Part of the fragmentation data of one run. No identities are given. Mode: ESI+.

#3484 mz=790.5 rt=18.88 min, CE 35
772.0 (1.00)

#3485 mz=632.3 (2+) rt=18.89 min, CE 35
296.6 (0.04)
324.6 (0.05)
456.2 (0.11)
457.0 (0.04)
457.9 (0.03)
592.9 (0.03)
611.0 (0.06)
612.1 (0.03)
614.6 (0.05)
623.0 (0.08)
623.8 (0.10)
624.4 (0.09)
627.9 (0.31)
628.8 (0.22)
632.7 (0.22)
754.8 (0.06)
772.1 (0.13)
773.0 (0.11)
789.8 (0.41)
790.8 (1.00)
791.9 (0.30)

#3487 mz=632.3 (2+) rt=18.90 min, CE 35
294.6 (0.16)
324.5 (0.05)
456.3 (0.23)
457.4 (0.04)
460.8 (0.03)
476.0 (0.04)
541.5 (0.09)
542.4 (0.04)
592.0 (0.05)
593.2 (0.03)
610.0 (0.07)
611.1 (0.08)
622.7 (0.09)
623.4 (0.08)
627.8 (0.23)
628.9 (0.08)
754.0 (0.04)
755.1 (0.05)
771.9 (0.16)
773.1 (0.09)
789.3 (0.12)
789.9 (1.00)
790.8 (0.75)

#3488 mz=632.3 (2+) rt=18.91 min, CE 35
294.6 (0.11)
324.6 (0.03)
456.4 (0.15)
457.3 (0.05)
541.5 (0.04)
542.3 (0.10)
610.0 (0.08)
611.0 (0.10)
618.4 (0.03)
623.2 (0.17)
627.9 (0.23)
628.9 (0.09)
754.0 (0.05)
755.1 (0.06)
772.0 (0.20)
773.0 (0.14)
789.8 (1.00)
790.9 (0.90)

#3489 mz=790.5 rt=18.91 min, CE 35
772.0 (1.00)

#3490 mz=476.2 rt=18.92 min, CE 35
164.6 (0.15)
258.5 (0.08)
260.7 (0.08)
278.7 (0.16)
290.6 (0.04)
294.6 (1.00)
296.3 (0.10)
308.8 (0.04)
326.4 (0.08)
458.2 (0.17)

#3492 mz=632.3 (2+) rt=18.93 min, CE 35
294.5 (0.14)
456.4 (0.18)
486.2 (0.04)
541.6 (0.12)
592.1 (0.03)
609.9 (0.07)
611.1 (0.06)
622.7 (0.13)
623.5 (0.04)
627.6 (0.22)
628.8 (0.08)
754.1 (0.05)
755.0 (0.05)
772.0 (0.15)
773.0 (0.10)
789.7 (1.00)
790.8 (0.60)

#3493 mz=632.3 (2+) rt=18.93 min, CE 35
294.6 (0.11)
324.6 (0.04)
455.6 (0.03)
456.4 (0.19)
457.4 (0.04)
541.6 (0.04)
542.3 (0.07)
592.1 (0.03)
609.9 (0.08)
611.1 (0.09)
618.4 (0.04)
622.6 (0.03)
623.3 (0.15)
627.8 (0.23)
628.9 (0.13)
754.1 (0.06)
755.0 (0.06)
772.0 (0.17)
773.0 (0.14)
789.8 (1.00)
790.8 (0.93)

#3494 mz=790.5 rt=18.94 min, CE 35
772.0 (1.00)

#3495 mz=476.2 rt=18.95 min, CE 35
164.7 (0.14)
258.4 (0.07)
260.8 (0.08)
278.6 (0.15)
294.5 (1.00)
296.3 (0.10)
308.6 (0.04)
326.3 (0.07)
458.1 (0.18)

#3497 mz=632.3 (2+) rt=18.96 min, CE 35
294.6 (0.10)
324.5 (0.03)
456.4 (0.21)
541.5 (0.08)
542.3 (0.03)
609.9 (0.09)
611.1 (0.04)
622.5 (0.08)
623.3 (0.04)
627.8 (0.23)
632.5 (0.09)
754.1 (0.04)
755.0 (0.04)
771.9 (0.13)
772.8 (0.06)
789.7 (1.00)
790.8 (0.39)

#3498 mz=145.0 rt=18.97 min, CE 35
144.6 (1.00)

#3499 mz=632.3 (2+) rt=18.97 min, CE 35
294.6 (0.11)
324.6 (0.07)
455.8 (0.04)
456.4 (0.18)
457.4 (0.08)
541.6 (0.07)
542.3 (0.08)
593.1 (0.03)
610.1 (0.05)
611.0 (0.07)
622.9 (0.13)
623.5 (0.07)
627.7 (0.24)
628.8 (0.14)
753.9 (0.06)
755.1 (0.04)
772.1 (0.14)
773.1 (0.14)
789.2 (0.11)
790.0 (1.00)
790.9 (0.92)

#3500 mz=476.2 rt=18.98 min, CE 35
164.7 (0.13)
258.5 (0.08)
260.7 (0.07)
278.7 (0.16)
294.6 (1.00)
295.9 (0.03)
296.6 (0.05)
308.7 (0.04)
326.3 (0.08)
457.5 (0.05)
458.3 (0.14)

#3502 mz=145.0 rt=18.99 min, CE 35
144.5 (1.00)

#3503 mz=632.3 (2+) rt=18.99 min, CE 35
294.6 (0.09)
324.7 (0.03)
455.8 (0.08)
456.5 (0.11)
457.3 (0.04)
541.8 (0.04)
542.4 (0.05)
609.9 (0.06)
611.0 (0.07)
622.7 (0.16)
623.6 (0.04)
627.8 (0.17)
628.6 (0.09)
631.9 (0.08)
755.2 (0.09)
772.0 (0.13)
773.2 (0.09)
789.8 (1.00)
790.8 (0.76)

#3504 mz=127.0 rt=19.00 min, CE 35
126.6 (1.00)

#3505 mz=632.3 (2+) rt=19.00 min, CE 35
294.6 (0.12)
324.8 (0.08)
456.3 (0.23)
457.4 (0.07)
461.3 (0.04)
475.7 (0.05)
541.6 (0.07)
542.3 (0.07)
610.0 (0.04)
610.9 (0.07)
614.5 (0.03)
618.4 (0.04)
623.1 (0.19)
624.0 (0.04)
627.8 (0.21)
628.8 (0.20)
754.2 (0.04)
755.2 (0.04)
772.0 (0.09)
773.0 (0.12)
789.8 (0.82)
790.8 (1.00)

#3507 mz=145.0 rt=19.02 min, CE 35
141.1 (1.00)

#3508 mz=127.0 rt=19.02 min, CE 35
126.6 (1.00)
127.5 (0.01)

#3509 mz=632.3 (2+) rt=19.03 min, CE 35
294.5 (0.14)
324.5 (0.04)
455.6 (0.05)
456.4 (0.18)
457.3 (0.03)
475.3 (0.04)
541.3 (0.04)
541.9 (0.12)
592.1 (0.05)
610.0 (0.06)
611.0 (0.04)
622.9 (0.20)
627.8 (0.17)
628.8 (0.07)
631.9 (0.09)
755.0 (0.06)
772.0 (0.12)
773.1 (0.09)
789.8 (1.00)
790.8 (0.62)
791.9 (0.04)

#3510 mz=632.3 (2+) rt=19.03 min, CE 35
294.6 (0.12)
324.6 (0.04)
455.8 (0.08)
456.4 (0.17)
457.4 (0.07)
461.2 (0.03)
541.6 (0.03)
542.2 (0.13)
610.0 (0.03)
610.9 (0.07)
618.3 (0.03)
623.2 (0.17)
627.8 (0.19)
628.8 (0.15)
632.2 (0.05)
755.1 (0.04)
772.0 (0.06)
773.0 (0.09)
789.2 (0.06)
789.9 (0.70)
790.8 (1.00)

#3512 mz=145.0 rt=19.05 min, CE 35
133.0 (0.01)
144.7 (1.00)

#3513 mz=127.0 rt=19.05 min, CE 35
126.5 (1.00)

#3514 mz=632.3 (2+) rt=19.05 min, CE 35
294.6 (0.13)
324.6 (0.08)
456.2 (0.23)
457.4 (0.05)
460.9 (0.04)
541.3 (0.09)
542.1 (0.12)
610.1 (0.06)
611.0 (0.08)
618.3 (0.04)
623.2 (0.14)
627.8 (0.27)
628.8 (0.13)
754.0 (0.04)
755.2 (0.04)
772.0 (0.17)
773.1 (0.10)
789.0 (0.05)
789.8 (0.74)
790.9 (1.00)

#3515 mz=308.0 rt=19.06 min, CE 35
234.8 (0.01)
244.8 (0.01)
248.8 (0.01)
271.8 (0.01)
279.9 (0.01)
290.8 (0.01)
307.6 (1.00)

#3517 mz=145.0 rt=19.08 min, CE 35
144.5 (1.00)

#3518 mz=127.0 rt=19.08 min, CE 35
126.5 (1.00)

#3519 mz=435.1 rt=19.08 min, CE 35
272.7 (1.00)

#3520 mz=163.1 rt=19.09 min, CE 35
162.5 (1.00)

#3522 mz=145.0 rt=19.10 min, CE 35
144.7 (1.00)

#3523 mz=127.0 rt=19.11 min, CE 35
126.5 (1.00)

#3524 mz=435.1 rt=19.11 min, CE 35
272.7 (1.00)

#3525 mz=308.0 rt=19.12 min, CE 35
234.7 (0.03)
248.8 (0.07)
265.9 (0.04)
271.9 (0.19)
272.7 (0.10)
289.1 (0.14)
289.7 (1.00)
290.7 (0.34)
302.0 (0.03)

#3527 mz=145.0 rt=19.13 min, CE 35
144.5 (1.00)

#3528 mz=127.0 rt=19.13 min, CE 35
99.0 (0.01)
103.9 (0.01)
126.6 (1.00)

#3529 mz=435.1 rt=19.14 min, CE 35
272.6 (1.00)

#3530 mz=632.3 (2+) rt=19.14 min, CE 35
294.6 (0.15)
324.5 (0.06)
456.3 (0.30)
457.3 (0.07)
541.7 (0.09)
592.0 (0.03)
610.0 (0.07)
611.0 (0.09)
618.5 (0.04)
622.5 (0.05)
623.4 (0.07)
627.8 (0.20)
629.0 (0.07)
771.9 (0.05)
773.0 (0.12)
789.1 (0.07)
789.8 (1.00)
790.9 (0.88)

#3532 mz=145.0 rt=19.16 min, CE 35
144.5 (1.00)

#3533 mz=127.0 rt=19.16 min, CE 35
117.8 (1.00)

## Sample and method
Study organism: Solanum lycopersicum
Mass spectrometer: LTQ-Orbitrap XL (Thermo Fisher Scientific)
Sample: cultivar: Micro-Tom; dev stage: stage 4 fruit; ecotype: Micro-Tom
Study: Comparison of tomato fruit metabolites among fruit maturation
